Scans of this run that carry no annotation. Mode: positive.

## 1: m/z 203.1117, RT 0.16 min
strong (>30%): 82.999 101.011 128.950 143.055 203.109
medium (5-30%): 101.954 102.092 102.950 142.976 143.019 161.066 168.101 190.036

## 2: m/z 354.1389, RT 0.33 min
strong (>30%): 131.028 247.107
medium (5-30%): 59.049 189.067 337.098
weak (<5%): 171.056 265.117 319.084

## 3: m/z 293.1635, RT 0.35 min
strong (>30%): 128.953
medium (5-30%): 129.055 149.024 186.997 232.979 233.081 276.095 293.167
weak (<5%): 69.070 127.081 135.001 139.074 160.949 211.064 211.103 221.132 237.112 265.104

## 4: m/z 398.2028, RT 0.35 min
strong (>30%): 316.156 320.139 398.207
medium (5-30%): 104.994 131.032 152.067 173.079 186.995 187.036 234.073 234.123 316.092 316.140 321.112 326.198 338.157 363.148 381.161

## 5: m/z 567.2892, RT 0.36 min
strong (>30%): 186.995 259.090 268.999 331.074 344.984 403.057
medium (5-30%): 254.984 350.999 408.954 413.073 417.031 418.989 433.009 485.011 485.055 506.963 507.101 536.975

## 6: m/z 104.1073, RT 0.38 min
strong (>30%): 60.081 104.104
medium (5-30%): 58.065
weak (<5%): 59.072

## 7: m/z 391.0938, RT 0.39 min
strong (>30%): 237.106 309.091 391.097
medium (5-30%): 159.038 179.064 227.025 235.093 248.998 309.130
weak (<5%): 119.007 209.004 213.111 226.987 259.095 271.026 277.953 330.989 331.129

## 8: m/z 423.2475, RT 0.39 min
strong (>30%): 249.122 423.249
medium (5-30%): 187.001 259.129 280.976
weak (<5%): 104.992 177.052 177.105 198.973 215.125 220.910 259.072 281.058 340.963 341.087 344.990 362.979 363.001

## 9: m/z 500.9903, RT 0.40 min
strong (>30%): 104.992 172.975 186.994 254.986 268.997 418.991 433.007 441.018 500.996
medium (5-30%): 128.952 255.003 336.985 351.003

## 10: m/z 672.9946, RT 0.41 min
strong (>30%): 262.979 344.985 508.991 673.000
medium (5-30%): 104.993 552.926 590.971 612.837
weak (<5%): 268.997 426.978 426.995 613.029

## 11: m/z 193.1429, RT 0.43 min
strong (>30%): 59.050 117.090
medium (5-30%): 57.037 59.064

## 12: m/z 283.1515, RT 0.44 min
strong (>30%): 283.151
medium (5-30%): 105.032 114.960 162.991 163.030 184.133 265.142 266.118
weak (<5%): 102.965 104.991 166.122 222.931 222.945 267.004

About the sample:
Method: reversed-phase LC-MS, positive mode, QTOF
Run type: standard
Material: lipid standards
Title: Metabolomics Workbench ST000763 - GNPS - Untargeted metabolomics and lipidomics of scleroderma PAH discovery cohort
